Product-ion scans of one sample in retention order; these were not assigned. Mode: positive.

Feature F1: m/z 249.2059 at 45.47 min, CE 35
strong (>30%): 173.0492
medium (5-30%): 100.9887 115.0148 117.0696 174.0873 175.0270 230.9162

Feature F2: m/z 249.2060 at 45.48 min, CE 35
strong (>30%): 114.9203 172.9996
medium (5-30%): 101.0108 116.9928 174.1674 174.9627
weak (<5%): 231.1897

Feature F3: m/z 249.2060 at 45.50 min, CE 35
strong (>30%): 114.9859 173.0440
medium (5-30%): 101.0413 117.1340 175.1242
weak (<5%): 174.2229 231.0532

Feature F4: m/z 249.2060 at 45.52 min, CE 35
strong (>30%): 115.0607 173.0602
medium (5-30%): 101.1377 117.1449 174.1642 175.1092 231.0498

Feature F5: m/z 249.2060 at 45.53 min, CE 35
strong (>30%): 173.0436
medium (5-30%): 101.0069 114.9138 117.0447 175.0828 230.9125
weak (<5%): 174.1225

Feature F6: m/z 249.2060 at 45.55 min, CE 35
strong (>30%): 173.0145
medium (5-30%): 100.9732 114.9370 117.0636 175.0270
weak (<5%): 174.0045 230.9735

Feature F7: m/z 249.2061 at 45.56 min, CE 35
strong (>30%): 173.0012
medium (5-30%): 114.9677 117.1126 174.0753 175.0817
weak (<5%): 101.1057 231.2747

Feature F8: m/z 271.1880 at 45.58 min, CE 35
strong (>30%): 253.0954
medium (5-30%): 105.0458 130.0024 141.8586 188.1565 201.2188 221.9066 225.2296 235.9650 239.1178 252.2485 254.2065
weak (<5%): 148.9568

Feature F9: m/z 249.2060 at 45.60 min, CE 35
strong (>30%): 115.0499 173.0437
medium (5-30%): 100.9109 117.0372 175.0075
weak (<5%): 174.0657 231.1321

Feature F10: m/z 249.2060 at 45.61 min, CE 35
strong (>30%): 173.0327
medium (5-30%): 115.0543 117.1076 175.0768 230.8883
weak (<5%): 100.9756 173.9656

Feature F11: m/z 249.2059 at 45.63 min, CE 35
strong (>30%): 114.9955 173.0171
medium (5-30%): 117.0553 174.0193 174.9253 230.9198
weak (<5%): 101.0525

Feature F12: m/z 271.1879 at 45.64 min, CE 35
strong (>30%): 226.2625 239.1209 252.2205 253.1077 253.9386
medium (5-30%): 88.0884 111.9748 134.9685 136.1086 159.0921 201.9483 211.2063 212.0570 224.8277 230.1682 235.1622 248.9649 261.1241
weak (<5%): 196.9379

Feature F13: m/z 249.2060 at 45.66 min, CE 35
strong (>30%): 114.9596 173.0569
medium (5-30%): 101.0542 117.0098 174.1608 175.0921
weak (<5%): 231.0701

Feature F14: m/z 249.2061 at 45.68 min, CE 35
strong (>30%): 114.9834 173.0585
medium (5-30%): 100.9444 117.1137 174.9875 230.8896
weak (<5%): 174.0653

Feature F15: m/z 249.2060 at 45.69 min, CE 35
strong (>30%): 173.0139
medium (5-30%): 101.0390 114.9363 117.1095 175.1007
weak (<5%): 231.0086

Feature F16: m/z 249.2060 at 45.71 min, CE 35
strong (>30%): 173.0422
medium (5-30%): 100.9780 114.9629 117.0314 175.1412
weak (<5%): 174.0386 231.1697

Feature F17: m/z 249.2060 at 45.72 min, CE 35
strong (>30%): 114.9115 173.0379
medium (5-30%): 100.9940 117.0879 175.0249
weak (<5%): 174.1699 231.0410

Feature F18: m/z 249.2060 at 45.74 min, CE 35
strong (>30%): 114.9838 173.0637
medium (5-30%): 100.9566 117.0558 175.1624
weak (<5%): 174.1949 231.0251

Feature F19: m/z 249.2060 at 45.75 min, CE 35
strong (>30%): 114.9280 173.0367
medium (5-30%): 101.0822 116.9558 175.0087
weak (<5%): 174.1753 230.9244

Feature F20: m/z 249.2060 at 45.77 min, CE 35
strong (>30%): 114.9912 172.9928
medium (5-30%): 101.0171 116.9980 175.0177 231.0206
weak (<5%): 174.0142

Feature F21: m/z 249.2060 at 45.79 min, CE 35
strong (>30%): 114.9622 173.0036
medium (5-30%): 101.0087 117.0845 175.0591 231.1066
weak (<5%): 174.2260

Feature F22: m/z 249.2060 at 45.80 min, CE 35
strong (>30%): 114.9349 172.9962
medium (5-30%): 117.0405 174.0093 175.0614
weak (<5%): 101.1383 231.0315

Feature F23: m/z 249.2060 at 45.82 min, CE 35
strong (>30%): 114.9794 173.0647
medium (5-30%): 101.0455 117.1244
weak (<5%): 174.0589 175.1047 231.0348

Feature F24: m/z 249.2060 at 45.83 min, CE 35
strong (>30%): 114.9643 173.0343
medium (5-30%): 101.0521 174.1762 175.1534
weak (<5%): 230.9328

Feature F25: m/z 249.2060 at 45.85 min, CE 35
strong (>30%): 114.9607 173.0402
medium (5-30%): 100.9838 116.9305 175.0341
weak (<5%): 231.0604

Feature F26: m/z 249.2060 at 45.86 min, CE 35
strong (>30%): 114.9427 172.9989
medium (5-30%): 101.1173 117.0832 174.9217
weak (<5%): 173.9486 231.0472

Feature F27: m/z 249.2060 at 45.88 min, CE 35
strong (>30%): 114.9569 173.0187
medium (5-30%): 101.0560 117.0531 174.0291 174.9924
weak (<5%): 231.0339

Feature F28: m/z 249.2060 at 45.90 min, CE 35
strong (>30%): 114.9596 173.0074
medium (5-30%): 101.0343 116.9509 174.9880
weak (<5%): 174.1255 231.1494

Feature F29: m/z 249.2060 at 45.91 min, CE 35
strong (>30%): 115.0203 173.0534
medium (5-30%): 101.0611 116.9915 174.2070 175.1183 230.9848

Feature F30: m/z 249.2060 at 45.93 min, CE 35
strong (>30%): 114.9172 173.0437
medium (5-30%): 101.0965 117.0489 174.0563 175.0191
weak (<5%): 231.1882

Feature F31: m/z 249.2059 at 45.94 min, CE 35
strong (>30%): 114.9510 172.9923
medium (5-30%): 117.0754 175.0179
weak (<5%): 101.0084 173.9732 230.9242

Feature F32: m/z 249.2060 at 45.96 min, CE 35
strong (>30%): 115.0378 173.0445
medium (5-30%): 101.0436 117.1044 174.1734
weak (<5%): 175.0574 231.1372

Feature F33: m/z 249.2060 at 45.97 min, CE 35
strong (>30%): 114.9848 173.0493
medium (5-30%): 117.0769 174.1254 175.0853
weak (<5%): 100.9946 231.2099

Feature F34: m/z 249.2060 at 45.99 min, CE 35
strong (>30%): 114.9356 173.0144
medium (5-30%): 101.0742 117.0501 175.0430 230.8668
weak (<5%): 174.0101

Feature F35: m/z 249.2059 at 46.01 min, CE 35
strong (>30%): 114.9768 173.0656
medium (5-30%): 100.9050 117.0288 175.0022 231.0452
weak (<5%): 174.1984

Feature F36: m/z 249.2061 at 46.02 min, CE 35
strong (>30%): 114.9414 173.0025
medium (5-30%): 101.0402 116.9915 174.2271 175.1269 230.8152

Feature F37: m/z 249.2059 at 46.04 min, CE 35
strong (>30%): 114.9807 173.0335
medium (5-30%): 101.0091 116.9659 175.0112

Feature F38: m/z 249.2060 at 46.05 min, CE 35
strong (>30%): 114.9343 173.0510
medium (5-30%): 101.0696 116.9254 231.1482
weak (<5%): 174.1652 175.1922

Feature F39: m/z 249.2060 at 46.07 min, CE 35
strong (>30%): 114.9509 172.9927
medium (5-30%): 101.0539 117.0403 174.0625 174.9716 230.8907

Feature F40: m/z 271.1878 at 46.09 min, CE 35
strong (>30%): 157.0346
medium (5-30%): 135.1081 190.8746 239.1290 252.2598 253.2739
weak (<5%): 143.1335 171.1299

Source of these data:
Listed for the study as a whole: Lotus japonicus, blank sample
Mass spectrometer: LTQ-FT (Thermo Fisher Scientific)
Run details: ecotype: MG-20; organism: Lotus japonicus; tissue: flower
Data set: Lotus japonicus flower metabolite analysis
